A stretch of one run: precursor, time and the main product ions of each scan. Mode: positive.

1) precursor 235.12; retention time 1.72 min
m/z|相対強度
165.952|100
162.033|94
217.040|75
207.053|63
109.935|59
179.033|41
190.032|20
138.051|13
218.056|13
193.128|12
225.983|12
69.944|11
188.996|10
191.170|8
193.977|6
174.957|5
205.014|5
203.029|4

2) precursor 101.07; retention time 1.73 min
m/z|相対強度
82.989|100
58.917|38
83.918|11
73.058|7
74.003|5
80.025|5
55.075|3

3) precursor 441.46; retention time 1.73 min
m/z|相対強度
424.174|100
423.145|91
397.142|25
432.178|25
406.188|21
405.049|14
425.195|13
395.147|12
406.940|11
396.211|11
414.220|9
320.214|9
351.240|9
383.283|8
413.483|8
380.224|7
379.151|6
360.353|6

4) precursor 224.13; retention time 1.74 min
m/z|相対強度
164.921|100
127.986|75
206.034|75
129.976|71
149.982|36
182.798|26
147.965|21
177.995|20
205.103|13
120.974|13
181.991|12
207.132|12
180.050|11
93.106|11
215.252|11
164.010|11
87.952|10
163.101|9

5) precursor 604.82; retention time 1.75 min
m/z|相対強度
586.113|100
587.057|71
560.241|67
595.781|31
542.319|21
428.444|17
527.628|15
596.382|15
588.255|14
526.946|14
568.221|13
489.407|12
569.193|11
530.463|10
595.193|10
416.245|9
551.153|9
522.658|8

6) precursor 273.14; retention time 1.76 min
m/z|相対強度
255.136|100
263.995|21
237.163|15
212.966|11
227.229|11
245.066|10
255.990|10
166.102|9
194.115|9
212.063|8
211.021|6
199.005|6
229.188|5
242.154|5
209.161|3
214.125|3
258.211|3
195.161|3

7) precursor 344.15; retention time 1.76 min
m/z|相対強度
326.145|100
308.806|34
327.144|26
335.392|15
308.002|13
325.400|12
300.107|11
285.105|10
312.338|7
298.004|6
272.969|6
282.172|6
312.840|6
299.149|5
301.182|5
256.033|4
228.175|4
266.268|4

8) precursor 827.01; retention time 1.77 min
m/z|相対強度
809.302|100
808.275|91
746.309|39
783.620|33
638.193|30
782.771|30
792.441|28
576.216|28
595.119|25
725.732|24
791.284|19
660.672|18
795.451|17
734.403|17
529.737|16
810.458|16
652.302|16
688.720|16

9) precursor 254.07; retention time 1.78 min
m/z|相対強度
148.014|100
87.959|75
236.070|71
162.004|60
179.948|50
129.914|44
101.998|28
170.069|24
235.101|23
116.054|13
237.138|12
113.986|11
220.169|10
164.023|9
212.041|9
197.145|8
138.817|8
190.129|6

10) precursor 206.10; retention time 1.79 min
m/z|相対強度
188.050|100
178.046|13
164.023|10
197.151|9
160.052|9
161.888|8
189.048|7
145.930|5
178.977|4
100.085|4
191.026|4
174.107|4
149.936|4
146.943|3
177.192|3
156.129|3
154.986|2
113.907|2

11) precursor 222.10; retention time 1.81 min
m/z|相対強度
204.011|100
148.025|97
129.986|33
88.040|22
116.040|16
97.997|11
161.997|6
180.085|6
144.053|6
207.144|5
178.106|5
158.027|4
147.066|4
102.012|3
164.095|3
175.975|3
205.226|2
180.931|2

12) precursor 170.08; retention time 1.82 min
m/z|相対強度
152.017|100
127.972|65
141.984|19
123.965|16
110.900|14
109.996|12
125.961|10
153.069|7
111.922|5
138.062|4
81.969|4
114.061|3
125.055|3
97.865|3
128.988|3
113.093|2

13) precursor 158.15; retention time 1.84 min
m/z|相対強度
101.987|100
116.849|75
139.938|44
106.943|25
116.034|14
88.011|13
111.961|13
141.043|11
98.031|7
114.058|6
130.075|5
99.968|5
131.008|4
115.033|3
98.924|3
121.911|2
56.934|2
110.934|2

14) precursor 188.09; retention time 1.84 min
m/z|相対強度
170.002|100
127.939|34
125.914|27
145.922|18
170.900|11
142.108|10
160.001|10
156.134|10
129.036|7
144.167|4
152.139|4
146.984|4
113.947|3
59.961|3
111.022|3
145.052|3
95.964|3
117.937|3

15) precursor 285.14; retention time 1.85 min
m/z|相対強度
270.004|100
267.080|77
239.225|46
252.055|35
226.030|20
249.034|20
225.152|17
257.188|8
138.027|6
243.071|5
197.173|5
223.882|5
241.303|4
253.152|4
208.016|4
268.150|4
155.009|4
229.061|4

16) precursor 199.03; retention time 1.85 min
m/z|相対強度
181.077|100
82.992|59
96.991|53
106.928|32
94.984|30
120.962|28
138.967|27
163.109|26
80.969|24
110.972|23
92.946|22
157.845|22
68.916|21
113.994|20
128.079|16
124.912|15
79.006|15
179.986|14

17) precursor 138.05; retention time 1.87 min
m/z|相対強度
95.913|100
119.972|69
110.079|35
111.031|13
96.927|12
120.852|12
123.006|6
82.036|6
94.972|5
69.039|5
102.088|4
55.957|3
88.023|3
81.015|3
109.012|3

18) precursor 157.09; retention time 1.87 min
m/z|相対強度
138.977|100
97.033|12
110.903|9
125.015|5
115.008|5
128.989|5
114.045|4
92.990|4
140.024|4
113.042|4
121.007|3

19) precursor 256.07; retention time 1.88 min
m/z|相対強度
238.125|100
237.089|48
197.092|39
239.020|23
147.984|17
210.135|17
195.986|15
87.977|14
130.049|14
219.192|11
150.039|10
195.073|10
179.974|9
171.152|9
219.984|9
170.099|7
213.915|7
102.074|7

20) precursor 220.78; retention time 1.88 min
m/z|相対強度
202.064|100
203.036|82
178.043|34
175.101|24
204.210|23
178.958|20
175.938|19
192.039|18
193.133|18
179.983|16
113.046|15
174.131|14
149.121|13
160.038|12
148.127|11
162.080|11
188.978|10
165.130|10

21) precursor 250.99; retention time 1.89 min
m/z|相対強度
233.009|100
209.858|57
232.079|39
205.085|19
191.039|15
176.059|14
206.084|13
204.184|13
222.163|13
234.131|10
223.165|8
175.087|7
116.922|6
194.946|6
188.113|6
229.858|6
178.100|6
214.112|6

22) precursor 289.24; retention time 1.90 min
m/z|相対強度
271.030|100
272.075|32
229.996|22
245.168|19
243.036|13
253.069|12
229.144|11
239.004|9
209.015|9
279.747|9
171.178|8
110.882|7
199.193|7
254.180|7
262.041|7
206.896|6
227.039|6
157.033|6

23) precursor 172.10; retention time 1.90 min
m/z|相対強度
153.999|100
130.046|81
112.938|57
115.943|25
89.003|24
144.071|24
130.853|22
111.993|18
126.002|17
89.867|11
155.064|10
87.922|9
114.085|7
71.962|6
86.037|6
96.035|6
94.875|5
100.001|5

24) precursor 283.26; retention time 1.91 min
m/z|相対強度
265.073|100
247.132|25
237.113|19
266.234|17
223.100|10
255.224|9
149.053|8
224.110|7
181.129|7
239.169|7
213.086|7
227.125|7
211.185|6
163.069|6
221.166|6
109.111|5
169.172|5
222.073|5

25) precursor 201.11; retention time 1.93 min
m/z|相対強度
182.974|100
128.959|26
141.078|13
155.084|9
110.982|8
173.135|8
165.044|7
159.079|6
184.102|6
159.870|6
146.886|5
113.971|5
156.047|4
145.098|3
115.958|3
171.089|3
136.897|3
131.074|2

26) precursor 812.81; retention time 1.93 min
m/z|相対強度
794.139|100
768.374|66
790.184|63
736.589|58
780.150|49
795.472|48
488.934|45
689.810|42
546.406|42
794.746|41
299.181|37
399.133|32
481.170|30
620.308|29
715.065|28
772.447|27
402.070|27
470.703|26

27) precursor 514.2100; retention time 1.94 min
m/z|相対強度
496.081|100
505.367|56
497.241|36
478.165|27
470.293|13
448.934|12
496.727|12
477.097|10
467.875|9
452.134|7
383.372|7
460.092|7
357.700|6
452.800|6
422.838|5
348.983|5
476.173|5
436.390|5

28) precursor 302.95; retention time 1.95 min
m/z|相対強度
261.795|100
285.083|54
284.066|46
243.034|19
259.168|10
257.112|10
258.079|9
267.134|9
256.187|8
242.289|8
244.219|8
286.145|7
266.286|6
274.121|5
280.198|4
223.053|4
229.186|4
240.146|4

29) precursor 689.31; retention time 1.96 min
m/z|相対強度
671.341|100
672.274|34
584.410|32
652.803|24
587.300|22
484.159|19
645.064|19
563.659|18
536.690|16
591.307|15
680.153|15
662.161|15
670.204|15
680.855|14
545.336|14
627.931|14
547.409|13
656.809|12

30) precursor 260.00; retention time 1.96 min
m/z|相対強度
242.058|100
241.089|73
156.023|51
218.233|27
218.833|26
200.009|18
242.991|17
213.170|17
214.056|15
215.942|13
244.129|9
232.213|8
199.095|8
230.943|8
200.950|7
216.977|7
195.028|7
215.073|7

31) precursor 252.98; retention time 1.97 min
m/z|相対強度
235.178|100
234.060|53
197.092|34
235.993|24
207.209|23
216.996|19
192.018|18
206.108|15
209.111|13
191.135|12
188.107|11
225.196|11
210.068|10
212.071|9
208.100|9
189.071|8
193.128|8
190.031|7

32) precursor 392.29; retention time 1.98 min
m/z|相対強度
374.101|100
375.092|35
348.115|32
148.915|19
356.141|14
383.062|11
347.114|10
166.984|9
346.266|7
279.985|6
364.320|6
311.862|5
333.131|5
362.245|5
320.271|4
182.223|4
359.687|4
243.904|4

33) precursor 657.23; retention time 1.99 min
m/z|相対強度
639.198|100
613.262|28
559.101|15
640.342|14
596.303|12
348.909|11
494.961|11
547.643|9
496.298|9
510.433|8
481.107|8
591.034|8
577.338|8
551.081|7
622.106|7
595.221|7
629.304|6
292.126|6

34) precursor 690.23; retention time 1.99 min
m/z|相対強度
584.366|100
671.322|84
672.246|81
654.033|48
628.379|46
673.180|45
646.164|39
640.795|27
514.897|26
680.292|23
681.267|21
592.224|20
486.178|20
667.195|18
650.839|18
634.465|15
617.116|15
554.345|14

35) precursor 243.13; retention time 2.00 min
m/z|相対強度
225.077|100
196.979|16
226.003|16
183.135|11
224.156|10
157.061|8
199.111|8
162.997|7
207.128|6
215.096|6
200.988|5
184.084|4
198.087|4
158.167|4
211.205|4
181.039|4
179.201|4
216.205|3

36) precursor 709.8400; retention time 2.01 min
m/z|相対強度
691.078|100
691.977|90
674.252|33
672.810|30
692.662|27
665.258|25
674.984|16
655.043|15
524.106|15
648.705|14
597.363|14
666.206|14
579.485|14
681.949|13
650.052|13
499.042|13
522.581|12
612.089|11

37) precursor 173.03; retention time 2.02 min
m/z|相対強度
131.932|100
154.928|23
130.014|15
115.945|6
113.081|5
141.070|5
149.851|4
127.037|4
154.135|3
155.859|3
131.029|3
129.050|3
114.059|3
111.978|2

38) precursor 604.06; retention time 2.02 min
m/z|相対強度
586.097|100
585.254|53
587.121|33
560.312|18
559.065|15
551.123|14
508.727|12
561.121|11
567.154|11
594.574|10
528.313|10
558.066|10
573.824|10
506.132|10
456.125|9
469.363|9
502.364|9
541.861|8

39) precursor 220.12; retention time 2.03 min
m/z|相対強度
202.013|100
220.121|76
192.049|27
211.073|20
174.170|16
86.961|10
146.052|8
188.895|7
114.094|7
178.078|6
178.994|6
176.072|6
211.852|6
184.151|5
156.075|5
160.119|5
155.034|5
164.132|4

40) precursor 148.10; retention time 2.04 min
m/z|相対強度
129.968|100
103.860|30
139.032|26
101.955|23
120.048|18
88.071|18
132.989|17
104.921|16
127.017|14
80.945|7
116.059|7
106.068|7
58.030|5
107.113|4
121.058|3
72.081|3
115.122|2
114.117|2

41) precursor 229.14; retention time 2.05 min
m/z|相対強度
211.061|100
146.887|20
128.976|13
182.970|10
201.032|7
212.008|7
184.912|6
169.008|6
169.961|6
187.070|6
193.239|5
141.052|5
198.144|5
124.065|4
142.018|4
167.073|4
111.026|4
197.062|3

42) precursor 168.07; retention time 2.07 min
m/z|相対強度
125.947|100
149.923|58
139.995|10
150.942|7
124.044|6
121.986|6
138.090|5
97.981|4
111.963|4
126.926|4
124.944|3
135.912|2

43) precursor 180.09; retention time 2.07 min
m/z|相対強度
161.981|100
138.006|49
151.984|48
137.017|38
123.926|32
109.995|15
162.967|15
120.984|15
134.098|14
156.901|13
135.095|11
171.200|10
138.948|9
96.070|9
147.970|8
119.880|6
90.051|6
121.918|6

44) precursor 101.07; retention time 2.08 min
m/z|相対強度
59.011|100
73.942|46
73.037|36
54.998|31
72.040|17
55.895|15

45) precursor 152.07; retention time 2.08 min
m/z|相対強度
109.905|100
82.904|76
133.961|29
123.889|13
110.937|12
134.911|7
95.948|4
108.977|3

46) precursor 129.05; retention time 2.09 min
m/z|相対強度
110.908|100
86.878|54
96.938|49
100.923|19
82.965|17
101.921|4
87.931|3
72.934|2
85.971|2

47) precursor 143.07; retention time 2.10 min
m/z|相対強度
124.875|100
110.900|57
101.912|54
96.964|23
100.954|13
114.946|12
83.013|12
70.969|7
98.923|6
113.006|5
126.050|5
87.061|4
85.031|4
100.005|4
119.948|4
128.100|3
60.033|2
58.039|2

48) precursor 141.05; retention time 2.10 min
m/z|相対強度
122.909|100
108.922|31
98.876|20
112.944|19
120.990|17
94.924|14
123.995|13
80.903|7
99.938|7
98.018|6
97.067|6
132.022|5
83.005|5
84.973|5
70.945|4
57.002|3
110.874|3
59.936|3

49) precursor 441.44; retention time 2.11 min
m/z|相対強度
423.084|100
424.167|84
397.253|16
398.062|14
395.147|13
396.213|10
381.084|9
406.089|8
405.000|8
343.116|8
431.785|7
302.195|6
379.226|6
378.434|6
413.209|6
362.309|5
380.149|5
377.072|5

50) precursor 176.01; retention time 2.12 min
m/z|相対強度
158.011|100
148.061|26
133.936|20
129.950|13
133.163|12
158.917|11
156.998|10
134.887|9
131.964|9
99.062|7
116.019|6
145.835|6
115.020|6
144.066|6
140.062|5
153.181|4
166.067|4
130.855|4

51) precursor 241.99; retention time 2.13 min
m/z|相対強度
224.001|100
223.121|51
182.119|30
196.102|18
148.014|17
214.137|16
195.081|14
225.057|12
213.114|11
196.981|11
206.084|10
181.021|10
198.104|9
180.071|8
166.082|8
232.839|8
170.080|7
225.979|5

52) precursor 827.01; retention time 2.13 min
m/z|相対強度
808.349|100
809.077|61
827.003|40
791.052|35
655.412|23
777.399|23
735.510|21
714.915|20
782.080|19
606.939|19
666.262|17
774.315|16
783.149|15
746.338|15
697.366|14
783.675|14
611.320|13
781.574|13

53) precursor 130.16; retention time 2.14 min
m/z|相対強度
73.926|100
87.920|38
112.957|27
112.045|19
83.975|18
56.985|17
101.973|13
87.039|7
71.945|5
88.954|3
99.954|3
102.995|3
98.005|3
85.015|2
118.850|2

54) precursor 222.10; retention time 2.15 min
m/z|相対強度
148.013|100
204.028|93
129.966|29
87.921|24
115.959|16
178.067|11
161.981|9
101.966|9
179.989|8
144.171|8
207.067|7
98.031|6
203.143|6
176.057|5
204.995|5
212.816|5
138.118|4
177.040|3

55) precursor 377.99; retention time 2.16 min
m/z|相対強度
359.989|100
331.947|39
359.183|38
203.995|21
231.954|19
361.161|13
160.062|13
250.079|10
334.028|7
342.085|7
350.019|7
333.038|6
369.310|5
316.204|4
331.086|4
317.118|3
315.241|3
317.988|3

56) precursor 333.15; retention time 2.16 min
m/z|相対強度
315.104|100
316.084|34
297.122|18
289.200|18
324.047|17
272.951|17
287.019|17
301.091|10
324.664|8
305.167|7
290.190|7
288.204|7
229.282|6
257.224|5
271.085|5
249.104|5
232.186|4
314.379|4

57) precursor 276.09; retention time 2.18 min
m/z|相対強度
258.093|100
259.140|29
229.998|26
257.194|20
240.081|19
267.152|19
216.180|15
234.078|14
248.093|14
232.118|11
241.116|11
215.023|8
232.834|8
214.092|8
204.190|8
217.070|7
188.155|7
254.301|6

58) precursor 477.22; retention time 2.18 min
m/z|相対強度
459.079|100
393.186|15
460.117|14
458.148|13
339.143|12
313.016|10
433.193|7
411.169|6
441.201|6
467.566|6
287.075|5
415.172|5
432.195|4
231.055|4
357.158|3
375.285|3
431.061|3
295.091|3

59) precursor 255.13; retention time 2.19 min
m/z|相対強度
237.098|100
195.089|18
194.089|18
236.173|17
209.135|17
238.078|15
211.020|14
181.103|12
208.100|10
227.003|10
213.099|8
219.025|7
196.101|7
210.048|7
246.132|6
148.973|6
163.158|6
193.109|5

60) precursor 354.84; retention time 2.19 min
m/z|相対強度
336.139|100
337.146|98
310.183|22
311.131|16
338.053|16
309.095|13
345.965|12
318.036|12
293.090|10
308.216|9
292.192|9
294.192|9
295.179|9
291.041|9
319.221|8
266.121|6
290.117|6
345.234|5

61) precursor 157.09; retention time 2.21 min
m/z|相対強度
138.970|100
147.930|21
124.912|17
139.903|15
97.009|15
128.962|13
111.043|12
114.082|8
114.910|7
127.038|6
120.973|5
113.121|4
93.003|4
141.085|3
124.000|3
92.008|3
129.977|2
138.141|2

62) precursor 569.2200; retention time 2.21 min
m/z|相対強度
551.080|100
525.161|30
552.212|29
550.215|24
559.943|17
524.175|15
526.126|12
507.151|10
538.391|9
534.602|8
533.016|7
560.731|6
508.156|5
481.413|5
407.171|5
494.124|5
423.311|5
553.221|5

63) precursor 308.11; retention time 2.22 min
m/z|相対強度
290.115|100
289.038|33
291.014|22
248.064|18
262.093|15
272.100|13
263.129|13
264.157|11
298.811|11
246.109|8
280.085|7
244.078|6
247.044|6
277.182|6
220.076|4
249.169|4
245.104|4
265.303|3

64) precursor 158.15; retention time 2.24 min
m/z|相対強度
116.881|100
139.976|56
101.979|43
106.871|27
140.982|12
98.101|8
129.998|7
116.010|7
111.951|7
87.961|5
113.981|4
126.080|3
100.027|3
127.966|3
98.963|3
135.829|2
114.912|2
134.975|2

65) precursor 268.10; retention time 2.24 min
m/z|相対強度
250.063|100
135.961|97
222.078|20
251.038|15
208.068|13
232.077|12
224.094|10
249.126|10
206.031|8
223.155|7
240.128|7
210.129|6
259.093|6
225.002|4
209.165|4
180.024|3
207.153|3
204.144|3

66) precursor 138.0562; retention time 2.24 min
m/z|相対強度
95.921|100
119.933|72
109.951|50
120.957|15
96.987|13
111.019|10
81.967|5
94.977|3
111.989|3
80.993|3
59.922|3
97.862|2
54.965|2
93.048|2

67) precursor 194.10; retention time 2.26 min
m/z|相対強度
176.035|100
137.972|71
179.047|31
152.013|28
147.935|28
163.034|28
166.024|27
176.969|27
185.076|19
83.905|19
152.847|16
149.925|14
151.026|11
149.158|9
170.973|8
133.976|7
161.946|5
164.118|5

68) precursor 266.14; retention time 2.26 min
m/z|相対強度
248.073|100
206.058|23
222.033|23
249.056|21
230.116|21
220.013|20
204.114|12
238.124|9
180.036|9
192.068|7
207.023|6
202.062|5
194.202|5
176.019|5
134.097|4
169.968|4
162.029|4
187.998|4

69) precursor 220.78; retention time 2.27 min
m/z|相対強度
175.027|100
203.006|63
202.060|57
192.092|19
177.062|17
178.051|15
176.074|15
211.851|12
204.072|12
162.043|10
160.004|8
193.111|8
191.065|7
179.051|7
174.082|7
159.035|6
161.010|6
138.869|5

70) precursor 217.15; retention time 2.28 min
m/z|相対強度
199.058|100
200.106|46
189.001|31
171.892|27
171.006|23
157.108|23
175.061|19
173.031|18
208.162|15
75.875|13
155.099|12
82.980|9
158.076|9
116.017|7
170.081|7
180.869|7
185.115|7
147.172|6

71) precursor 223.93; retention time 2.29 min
m/z|相対強度
206.089|100
205.091|82
178.037|34
178.998|26
207.115|16
180.122|13
163.034|13
161.037|12
162.067|10
196.044|10
164.039|10
176.993|10
127.963|7
165.067|7
130.117|7
181.018|7
148.140|6
149.043|6

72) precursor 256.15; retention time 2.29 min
m/z|相対強度
238.068|100
141.969|29
196.057|21
212.116|20
210.137|15
239.012|14
237.111|13
197.068|9
220.064|8
195.051|7
194.088|7
211.069|6
182.013|6
228.104|5
154.137|5
180.101|5
155.992|4
171.919|4

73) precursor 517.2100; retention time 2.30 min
m/z|相対強度
499.094|100
500.131|14
473.176|14
481.080|11
451.060|11
433.035|8
471.182|6
367.076|6
415.171|5
353.182|4
455.074|4
508.110|3
482.246|3
397.220|3
379.220|3
445.224|3
456.229|3
369.098|3

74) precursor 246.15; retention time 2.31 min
m/z|相対強度
228.067|100
135.016|43
229.078|41
198.081|39
200.085|35
180.993|27
154.159|25
140.091|23
214.059|22
185.064|20
237.285|17
202.063|13
183.079|13
190.127|12
204.052|12
210.015|11
93.009|9
130.072|9

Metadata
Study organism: Coral reef sea water
MS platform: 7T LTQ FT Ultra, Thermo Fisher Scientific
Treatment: off reef seawater
Material: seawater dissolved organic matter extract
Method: reverse phase LC, positive ESI, FT-ICR
Setting: near-shore hard bottom reef
Project: MetaboLights MTBLS281 - GNPS Sponge exhalent seawater contains a unique chemical profile of dissolved organic matter
Repository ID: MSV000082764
